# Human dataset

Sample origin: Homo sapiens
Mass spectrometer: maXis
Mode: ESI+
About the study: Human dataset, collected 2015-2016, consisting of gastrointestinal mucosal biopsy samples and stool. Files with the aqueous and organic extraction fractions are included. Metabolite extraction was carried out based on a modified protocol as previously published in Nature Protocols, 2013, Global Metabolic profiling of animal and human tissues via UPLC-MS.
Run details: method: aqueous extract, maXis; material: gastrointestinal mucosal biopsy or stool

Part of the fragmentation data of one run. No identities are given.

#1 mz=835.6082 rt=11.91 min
strong (> 50 %): 835.6087. weak (≤ 10 %): 107.0535 111.0953 151.9372 155.0871 184.0724 185.0718 204.0304 256.1447 266.0108 299.1365 309.8331 361.7921 371.9344 396.9843 478.3345 485.2548 495.3736 511.7208 549.0516 584.7657 598.0736 599.2750 622.0203 626.8793 643.4911 666.3049 699.3058.

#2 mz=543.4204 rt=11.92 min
strong (> 50 %): 543.4215. weak (≤ 10 %): 110.1044 115.9664 155.0995 184.0753 236.8807 282.8819 289.1617 289.9499 309.8736 312.1660 329.1765 335.1679 347.1848 348.1853 350.1812 419.2513 423.9712 431.8555 476.1049 477.1014 478.3297 479.3339 492.3441 494.2298 495.2285 497.1272 536.6861.

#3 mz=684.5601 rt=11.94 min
strong (> 50 %): 133.0848 213.2201 301.2727 329.3142 359.3196. medium (10–50 %): 117.0914 118.1601 131.0746 149.0961 169.1958 170.1956 191.1320 210.9334 214.2228 235.0021 257.2470 279.1767 282.8922 302.2724 371.8080 423.8853 452.1497 487.2097 501.8407 525.1673 577.5062 663.7829 668.5388.

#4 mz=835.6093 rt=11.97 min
strong (> 50 %): 835.6099. weak (≤ 10 %): 91.0539 107.0906 110.0732 120.0795 129.1050 133.0918 149.0258 177.1091 184.0711 270.0102 382.8080 393.6764 406.2299 456.0679 478.3329 539.7899 553.2766 577.5159 585.0832 622.0280 623.0482 651.5337 664.9819 675.3300 675.6761 801.0905 801.9177.

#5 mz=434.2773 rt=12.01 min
strong (> 50 %): 329.1756 347.1858. medium (10–50 %): 124.9999 130.9775 151.0173 153.0319 163.0126 185.0094 207.0306 246.1093 265.0909 271.0949 274.0184 297.2796 303.8097 305.1033 307.1343 309.1522 310.1606 311.1648 312.1693 315.8239 325.1508 327.1566 330.1748 348.1895 349.1925 363.1403.

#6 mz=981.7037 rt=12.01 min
strong (> 50 %): 981.7020. weak (≤ 10 %): 95.0846 117.0908 124.1170 130.0662 131.1065 148.9360 166.0166 214.2263 232.1192 240.1647 258.2487 281.2164 306.9498 369.3514 397.3250 478.3198 523.6242 565.0776 587.6535 650.2607 690.2313 693.7818 724.5132 801.5937 864.4645 879.3080 945.7259.

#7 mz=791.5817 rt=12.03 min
strong (> 50 %): 791.5814. weak (≤ 10 %): 184.0725 201.8670 211.1442 218.0832 264.9033 318.8017 321.6758 345.1628 358.2920 403.8136 457.2275 474.2788 478.3231 483.4568 509.6680 534.6895 553.9017 560.1271 576.6324 588.0727 590.8187 621.1047 712.9197 729.9326 731.9409 759.6642 788.5208.

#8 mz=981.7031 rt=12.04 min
strong (> 50 %): 981.7043. weak (≤ 10 %): 117.0908 133.0827 155.0029 177.1096 187.0674 189.0819 219.2090 245.9877 256.1227 257.2466 338.1088 357.1942 369.3490 425.8478 470.1322 476.7929 478.3241 569.2007 571.3177 601.5203 622.0359 629.1110 841.1412 845.5225 866.6340 927.1552 979.6765.

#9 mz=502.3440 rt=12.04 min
strong (> 50 %): 502.3466. medium (10–50 %): 104.0252 131.0519 136.0526 144.0713 181.0298 253.7674 280.7798 282.9825 285.8856 288.1216 289.1556 303.1067 309.8766 313.1342 329.0402 333.1869 359.7646 367.1313 373.8017 377.1161 389.2117 390.2500 440.1212 461.3383 499.3930 500.3179 500.3979.

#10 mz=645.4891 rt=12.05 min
strong (> 50 %): 645.4896. weak (≤ 10 %): 113.9622 115.9644 131.9717 154.9906 156.9899 166.0651 193.9194 195.9187 209.9327 211.9300 213.9299 215.9284 229.9399 231.9398 234.9463 236.9469 310.1537 367.3432 441.2829 459.2893 460.2943 472.3082 482.3063 521.2416 522.2356 539.2459 540.2518.

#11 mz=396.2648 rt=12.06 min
strong (> 50 %): 229.1584 379.2618. medium (10–50 %): 115.9597 158.9897 170.9943 174.9931 188.0119 189.1275 210.8782 220.8612 230.1606 238.8721 244.1840 256.8823 283.1321 311.1636 323.1995 325.1785 327.1604 328.1647 339.1970 380.2637 381.2431. weak (≤ 10 %): 189.0894 308.1374 310.1527 312.1699 331.9563.

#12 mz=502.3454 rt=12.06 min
strong (> 50 %): 499.3938 500.3973 502.3468. medium (10–50 %): 115.9749 136.0850 166.0574 184.0698 188.0719 221.8774 233.0164 254.8895 261.0576 273.9175 281.1529 300.0482 317.7979 333.1823 339.0779 341.3343 347.9157 356.0566 358.2053 365.8450 383.1501 421.1149 430.3346 442.1125 494.7101.

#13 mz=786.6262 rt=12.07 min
strong (> 50 %): 184.0726. medium (10–50 %): 177.1114 257.2445. weak (≤ 10 %): 95.0942 117.0905 125.1310 129.0954 131.1040 155.1777 161.1152 164.0884 185.0723 213.2170 244.1921 254.1126 258.2488 329.3021 332.1156 336.8073 403.3230 404.0172 478.3275 585.4628 595.5920 649.1660 668.5591 784.5784 786.6225.

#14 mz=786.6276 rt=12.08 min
strong (> 50 %): 184.0731. medium (10–50 %): 169.1935 177.1123 257.2469. weak (≤ 10 %): 110.0710 117.0902 118.1038 119.0866 129.0956 131.1053 137.0629 150.9538 159.0949 177.1402 185.0779 213.2209 214.2198 237.1674 241.2563 243.1433 258.2539 285.2819 504.3394 510.6959 700.9360 783.5842 784.5786 786.6187.

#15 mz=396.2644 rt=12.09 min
strong (> 50 %): 220.8640 229.1581 238.8746 256.8840 379.2622. medium (10–50 %): 115.9605 158.9970 169.0159 174.9890 176.8752 177.0043 181.0503 190.0137 199.0237 222.8648 230.1585 272.1028 283.1308 308.1386 310.1530 323.1991 330.1790 331.1793 335.1586 339.1908 348.1884 355.1915 381.2329.

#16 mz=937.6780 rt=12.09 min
strong (> 50 %): 937.6758. weak (≤ 10 %): 110.0716 123.1158 129.1001 133.1218 197.8960 214.2227 216.2407 369.2213 369.3558 403.9373 475.2315 542.4020 551.5018 552.5457 566.2593 626.7697 651.1832 674.0646 679.7482 696.0556 701.8046 708.8575 711.7977 782.6816 791.5095 826.7902 837.4036.

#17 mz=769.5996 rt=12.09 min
strong (> 50 %): 184.0723. medium (10–50 %): 177.1115 257.2473 600.7888. weak (≤ 10 %): 95.0903 131.1099 160.9841 173.1501 181.0297 219.1169 257.1891 259.0413 284.1237 286.2755 294.7862 354.8087 369.8441 456.3649 458.6608 467.8032 510.8442 577.6779 589.6304 607.1445 634.0463 656.9327 668.6618 686.6688.

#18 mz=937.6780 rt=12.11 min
strong (> 50 %): 937.6768. weak (≤ 10 %): 95.0865 102.0908 121.1191 130.0684 136.0641 139.0553 149.9420 170.0569 236.8860 249.0399 264.1564 398.2209 469.2275 479.3267 489.0717 503.1372 551.4951 625.3375 675.6708 682.5447 748.2896 752.5314 780.0150 792.9182 819.5817 840.6570 935.3303.

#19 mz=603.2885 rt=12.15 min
strong (> 50 %): 113.9633 193.9197 601.4667. medium (10–50 %): 115.9632 154.9907 211.9304 229.9404 234.9491 278.2177 329.1795 441.2780 441.3230 459.2856 460.2938 478.3178 539.2408. weak (≤ 10 %): 95.0884 114.9668 131.9748 150.9929 192.9306 194.9200 212.9290 310.0675 442.2766 500.3092 507.2923 521.2435.

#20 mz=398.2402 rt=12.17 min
strong (> 50 %): 115.9609 133.9720. medium (10–50 %): 113.9660 131.9770 141.9594 170.9974 175.0096 191.0050 220.8622 238.8737 245.9447 246.9204 254.9330 289.9499 329.9628 335.1710 337.1848 338.0057 339.2033 353.1788 355.1968 355.9536 356.1971 357.2112 358.2177 373.9675 375.2245 393.9727.

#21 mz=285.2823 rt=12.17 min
strong (> 50 %): 190.8750 200.8722 208.8857 213.8915 231.9025 236.8818. medium (10–50 %): 85.0793 113.9656 153.1252 159.0981 159.1332 172.8634 174.8795 191.8735 201.8684 209.8864 215.8919 216.8977 217.1248 218.8679 226.8955 228.8666 228.8916 229.8720 230.8750 232.9036 237.8846 242.8868.

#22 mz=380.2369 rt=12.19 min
strong (> 50 %): 335.1769 337.1895 339.2077 353.1889 355.2030 357.2173. medium (10–50 %): 115.9608 126.9836 131.0001 134.9935 149.0092 151.0255 153.0412 165.0409 174.9938 179.0563 271.1086 273.1208 280.1143 283.1407 295.1448 297.1223 331.1465 338.1961 340.2096 356.2097 375.2320 376.2342.

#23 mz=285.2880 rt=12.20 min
strong (> 50 %): 190.8772 208.8919. medium (10–50 %): 95.9348 113.9652 122.9590 172.8677 177.1203 184.8817 189.8699 191.8798 192.8953 200.8728 201.8741 209.8912 209.9226 210.9062 213.8943 214.8960 218.8722 226.9012 227.8992 228.8726 231.9048 236.8883 238.8890 241.8931 244.9279 281.9230.

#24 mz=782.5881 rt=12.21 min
strong (> 50 %): 146.9861 184.0778 599.5165 782.5887. medium (10–50 %): 577.5344 578.5355 600.5211 676.4000 677.3990 723.5128 724.5184. weak (≤ 10 %): 164.9975 185.0809 239.2386 265.2643 337.1884 441.2515 564.2652 597.4967 601.5253 674.3831 678.4020 712.4236 721.4969 725.5164 740.4204 758.4301 780.5661.

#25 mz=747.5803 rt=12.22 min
strong (> 50 %): 747.5798. medium (10–50 %): 184.0783. weak (≤ 10 %): 98.1078 119.0079 129.1152 163.0359 175.0071 177.1224 185.0791 186.0821 202.7609 249.9769 264.1161 293.8575 334.2413 369.3588 404.2615 487.8522 494.6945 534.1452 605.5634 606.5737 665.3537 719.7491 738.7026 744.1910 744.6090 745.6129.

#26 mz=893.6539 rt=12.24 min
strong (> 50 %): 893.6547. weak (≤ 10 %): 131.1053 133.0868 153.1579 170.1480 170.1999 184.0786 205.0545 206.9803 221.1395 223.2156 233.0719 269.0810 348.8037 530.6953 552.0945 577.5185 578.5356 578.8560 590.1154 598.3868 702.0442 728.2120 746.5531 757.1213 759.8914 857.1480 890.7089.

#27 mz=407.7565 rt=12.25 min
strong (> 50 %): 124.9994 163.0141 335.1653 337.1822 355.1938. medium (10–50 %): 134.9915 149.0025 165.0377 166.0623 179.0495 181.0221 184.0745 203.0502 211.0316 214.9418 237.0609 237.9936 251.0693 255.0722 256.0029 307.1364 325.1809 333.1538 334.1613 336.1730 338.1864 353.1791 356.1935.

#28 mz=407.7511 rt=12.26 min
strong (> 50 %): 124.9984 163.0141 255.9999 335.1630 337.1769 353.1724 355.1888. medium (10–50 %): 95.0849 134.9870 139.0189 165.0333 179.0483 181.0238 183.0105 184.0709 196.9267 237.0529 237.9888 251.0683 257.0826 307.1326 309.1436 327.1577 333.1483 336.1700 338.1842 356.1910 357.2072.

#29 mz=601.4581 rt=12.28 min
strong (> 50 %): 601.4573. medium (10–50 %): 113.9618. weak (≤ 10 %): 90.1185 154.9897 158.9990 160.9651 164.0845 193.9189 195.9224 211.9303 212.9398 229.9370 231.9386 335.3302 339.0898 395.8451 418.3057 419.8276 441.2764 445.2519 459.2884 478.2136 505.3313 535.2872 539.2357 551.4951 563.3777 581.1134.

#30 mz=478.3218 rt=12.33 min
strong (> 50 %): 410.2665. medium (10–50 %): 155.0005 186.0186 253.0842 304.1389 357.2099 375.2079 391.2404 392.2553 407.2515 408.2623 411.2667 432.2534 478.3165. weak (≤ 10 %): 131.9690 136.0603 160.8537 163.0367 172.0049 173.0776 267.1112 281.9269 292.0727 312.8037 337.0130 339.2463 360.1699 409.2578.

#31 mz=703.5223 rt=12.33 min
strong (> 50 %): 703.5224. weak (≤ 10 %): 184.0156 184.0706 192.0818 193.1936 196.0137 313.2648 315.2870 337.1751 338.1886 339.1976 339.2867 340.1923 340.2857 357.2011 363.2504 365.2010 373.2232 410.2615 417.2360 423.2136 478.3211 487.1076 586.8760 602.1767 611.4605 622.0244 659.4730.

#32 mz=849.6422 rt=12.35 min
strong (> 50 %): 849.6420. weak (≤ 10 %): 146.9901 153.0276 155.1224 199.0763 223.1570 265.2549 283.1420 304.8075 346.3156 384.6652 404.8169 420.1369 439.2756 470.7409 502.3406 504.3500 520.7049 528.7872 529.6790 531.1255 578.5198 579.5258 640.1804 657.6240 678.1151 736.8206 845.6914.

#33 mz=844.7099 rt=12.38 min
strong (> 50 %): 257.2591 577.5401. medium (10–50 %): 110.0799 133.0945 135.1104 137.1560 149.1254 161.1248 162.9350 175.1031 175.1406 187.1121 219.1643 258.2619 285.2962 286.2977 301.2895 329.0458 372.1907 445.2541 478.3520 496.8906 504.3660 578.5474 598.9205 677.8403 759.0120 844.7182.

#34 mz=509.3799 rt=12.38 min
strong (> 50 %): 509.3803. medium (10–50 %): 289.1790 316.8154 347.2017 507.3455. weak (≤ 10 %): 130.9856 184.0494 228.1773 234.0275 238.8937 246.9050 260.0760 280.8938 289.8087 290.1936 291.8132 304.3586 312.1798 313.1147 314.2625 316.1106 334.8331 336.8264 405.2517 405.9216 406.8258 478.3506 504.3891.

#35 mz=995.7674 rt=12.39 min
strong (> 50 %): 995.7693. medium (10–50 %): 504.3691 577.5480. weak (≤ 10 %): 84.0422 104.1156 136.8861 141.1717 178.1230 194.0159 202.8781 217.0562 264.9003 302.0983 316.0940 386.2573 437.9232 489.3908 489.7119 547.0734 578.5516 635.5356 687.0676 692.4034 736.7678 773.0522 834.9223 864.2855 879.2103.

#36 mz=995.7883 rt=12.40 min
strong (> 50 %): 995.7895. weak (≤ 10 %): 58.9448 100.0867 104.1178 133.0945 204.0536 318.0477 353.1962 364.1510 383.6682 392.1245 394.2964 420.0976 504.3755 509.8796 526.1666 545.0926 547.0715 563.5707 570.6890 577.5609 618.3730 623.0581 722.8326 785.4743 860.5651 886.7964 965.6304.

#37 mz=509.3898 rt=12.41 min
strong (> 50 %): 509.3906. medium (10–50 %): 128.0791 133.1014 145.1071 186.8879 206.9002 208.8893 221.9379 228.1943 249.0672 289.1894 289.8319 299.1581 331.2382 333.0205 337.8224 345.2147 348.8573 354.8381 362.2266 381.8292 401.0114 406.1709 408.7992 413.8587 442.1778 447.1124 507.3512.

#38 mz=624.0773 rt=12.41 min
strong (> 50 %): 622.0731. medium (10–50 %): 540.0421. weak (≤ 10 %): 393.9957 478.0225 558.0544.

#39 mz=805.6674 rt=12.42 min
strong (> 50 %): 805.6671. medium (10–50 %): 184.0882. weak (≤ 10 %): 110.1202 186.0924 201.1252 239.2527 247.2763 309.1848 339.8287 400.9852 401.7139 406.0524 408.8250 412.8340 428.2671 471.3155 472.5290 502.1911 504.3897 513.0923 553.0654 565.4854 575.9232 577.5601 623.0074 723.4688 741.4662 749.5694.

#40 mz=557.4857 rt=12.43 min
strong (> 50 %): 557.4854. medium (10–50 %): 355.2239 478.3715. weak (≤ 10 %): 173.0369 178.1496 184.0884 239.2486 267.2022 303.1570 311.1915 313.1471 333.2175 334.2016 335.1972 339.2261 347.2163 357.2383 371.9511 375.2488 382.1332 392.8035 430.1367 472.7278 473.2639 490.4204 492.3798 493.1554 525.3627.

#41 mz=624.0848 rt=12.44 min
strong (> 50 %): 622.0822. medium (10–50 %): 540.0516. weak (≤ 10 %): 394.0032 456.0251 476.0329 478.0282 558.0637.

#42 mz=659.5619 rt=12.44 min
strong (> 50 %): 659.5613. weak (≤ 10 %): 96.0976 102.1008 127.0884 253.8526 281.2972 281.9544 290.0933 296.1032 324.2041 336.6736 336.8285 337.7359 338.2292 356.8342 367.1248 379.8302 381.8441 410.1001 413.7028 504.3834 531.1606 537.5247 572.5601 577.5692 600.6266 603.3237 656.5004.

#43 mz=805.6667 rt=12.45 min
strong (> 50 %): 805.6658. weak (≤ 10 %): 95.0927 131.0812 146.9913 157.9805 184.0896 192.1444 193.0603 208.0167 257.2737 301.3044 312.9464 364.2165 375.1434 409.2870 425.3222 439.2041 448.3413 478.3742 504.4427 577.5662 582.2705 605.5969 614.5660 702.3018 731.8702 741.4612 782.3780.

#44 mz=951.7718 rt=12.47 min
strong (> 50 %): 951.7716. weak (≤ 10 %): 108.0625 111.1263 117.1007 123.1307 127.1623 129.1132 141.1140 184.0896 194.9569 195.1624 443.7610 447.4073 487.0142 504.3920 515.4630 548.3487 577.5644 579.5715 612.9016 652.2586 689.4389 712.8879 788.3367 793.6534 843.9247 854.7115 926.7680.

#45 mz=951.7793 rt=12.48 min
strong (> 50 %): 951.7798. weak (≤ 10 %): 82.9866 93.0822 104.1177 117.0994 123.1227 131.0662 170.2150 184.0914 194.9611 204.1060 239.2603 264.1516 326.6517 393.4049 478.3640 490.8064 574.9730 577.5668 581.8765 584.6754 616.2371 632.1441 633.5743 656.1479 726.8503 770.7927 948.4601.

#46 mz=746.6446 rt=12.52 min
strong (> 50 %): 184.0906 605.6098. medium (10–50 %): 185.0947 265.2765 606.6154. weak (≤ 10 %): 109.1164 121.1099 123.1265 135.1305 238.7316 278.2832 308.3287 329.9117 339.3239 340.3222 341.3385 462.3605 479.3836 539.7353 603.6012 605.7256 607.6199 615.4160 685.4093 703.4133 703.4643 704.4084 744.6634.

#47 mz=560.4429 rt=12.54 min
strong (> 50 %): 560.4445. medium (10–50 %): 163.0323 181.0433 184.0926 256.0256 276.0222 289.1932 333.2213 335.2031 336.2005 337.2137 341.2427 355.0134 355.2278 356.2307 377.2527 389.2483 471.5646 478.3719 479.3816 496.1499 504.3921 505.3955 506.3942 522.3213. weak (≤ 10 %): 262.2740 291.1450 364.2150.

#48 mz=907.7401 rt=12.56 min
strong (> 50 %): 907.7393. weak (≤ 10 %): 95.0885 195.0979 218.0306 301.0188 316.0687 329.0226 403.8386 410.8959 476.2765 476.4934 479.3675 503.2408 504.3813 526.3711 548.2073 550.0193 551.2881 572.9336 577.5677 578.5632 579.5785 582.2014 591.4857 596.6844 768.5623 833.4160 897.9333.

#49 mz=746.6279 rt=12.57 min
strong (> 50 %): 184.0874 605.5975. medium (10–50 %): 265.2753 308.3198 606.6004 607.6018. weak (≤ 10 %): 79.0178 109.1078 125.1415 151.1604 152.1733 163.1534 185.0877 267.2904 268.2940 282.1168 310.3387 339.3160 413.3130 420.9864 478.3717 505.3864 525.2421 552.7733 554.8795 606.6899 608.6353 637.2910.

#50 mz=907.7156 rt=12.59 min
strong (> 50 %): 907.7167. weak (≤ 10 %): 104.1099 111.1224 151.0940 164.0644 175.1428 194.0888 199.1084 219.1857 287.2979 301.0169 303.2999 359.7014 459.2994 468.7625 482.2821 504.3705 505.3748 541.8210 546.6298 551.5374 605.5725 607.3740 625.5458 713.4715 770.1682 772.7410 784.4276.

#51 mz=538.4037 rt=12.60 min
strong (> 50 %): 355.2109 478.3528 538.4041. medium (10–50 %): 125.0031 163.0203 184.0851 256.0152 307.1512 318.8116 335.1835 337.2010 347.2037 353.1955 356.2162 363.8039 426.8220 457.1179 471.8223 475.1277 479.3582 480.3691 493.1398 504.3677 505.3698. weak (≤ 10 %): 289.1765 311.1783 327.1801 494.1483.
